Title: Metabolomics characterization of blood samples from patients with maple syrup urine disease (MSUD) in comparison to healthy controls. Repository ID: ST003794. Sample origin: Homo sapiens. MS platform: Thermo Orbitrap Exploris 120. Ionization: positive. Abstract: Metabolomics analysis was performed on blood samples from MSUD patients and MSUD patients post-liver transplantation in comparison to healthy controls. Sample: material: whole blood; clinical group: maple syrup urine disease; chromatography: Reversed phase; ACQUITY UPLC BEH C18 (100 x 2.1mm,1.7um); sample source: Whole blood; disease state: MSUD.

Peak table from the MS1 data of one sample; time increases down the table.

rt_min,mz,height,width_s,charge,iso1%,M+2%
0.48,650.529,2.2e5,1,-,-,-
0.48,728.499,2.2e5,1,-,-,-
0.48,382.759,2.1e5,2,-,-,-
0.48,428.731,2.1e5,1,-,-,-
0.48,576.549,1.9e5,1,-,-,-
0.48,538.656,1.9e5,2,-,-,-
0.48,718.516,1.9e5,1,-,-,-
0.48,758.498,1.9e5,1,-,-,-
0.48,660.558,1.8e5,1,-,-,-
0.48,622.617,1.6e5,2,-,-,-
0.48,488.640,1.5e6,2,-,-,-
0.48,213.075,1.4e6,1,-,-,-
0.48,212.080,1.3e6,1,-,-,-
0.48,486.642,9.7e5,2,-,-,-
0.48,236.080,9.3e5,1,-,-,-
0.48,398.733,9.2e5,2,-,-,-
0.48,151.951,8.3e5,2,-,-,-
0.48,406.675,6.6e5,2,-,-,-
0.48,238.842,6.6e5,2,-,-,-
0.48,251.031,6.4e5,1,-,-,-
0.48,332.743,5.7e5,2,-,-,-
0.48,227.223,4.8e5,1,-,-,-
0.48,285.895,4.8e5,2,-,-,-
0.48,208.048,4.5e5,1,-,-,-
0.48,648.531,4.4e5,2,-,-,-
0.48,456.692,4.2e5,2,-,-,-
0.48,624.614,4.0e5,2,-,-,-
0.48,654.565,3.9e5,2,-,-,-
0.48,564.570,3.8e5,2,-,-,-
0.48,324.800,3.7e5,2,-,-,-
0.48,462.637,3.7e5,2,-,-,-
0.48,632.557,3.5e5,2,-,-,-
0.48,706.490,3.5e5,2,-,-,-
0.48,206.055,3.4e5,2,-,-,-
0.48,698.546,3.2e5,2,-,-,-
0.48,175.144,3.1e5,2,-,-,-
0.48,722.464,3.1e5,2,-,-,-
0.48,418.702,3.0e5,2,-,-,-
0.48,700.544,2.9e5,1,-,-,-
0.48,468.718,2.8e5,2,-,-,-
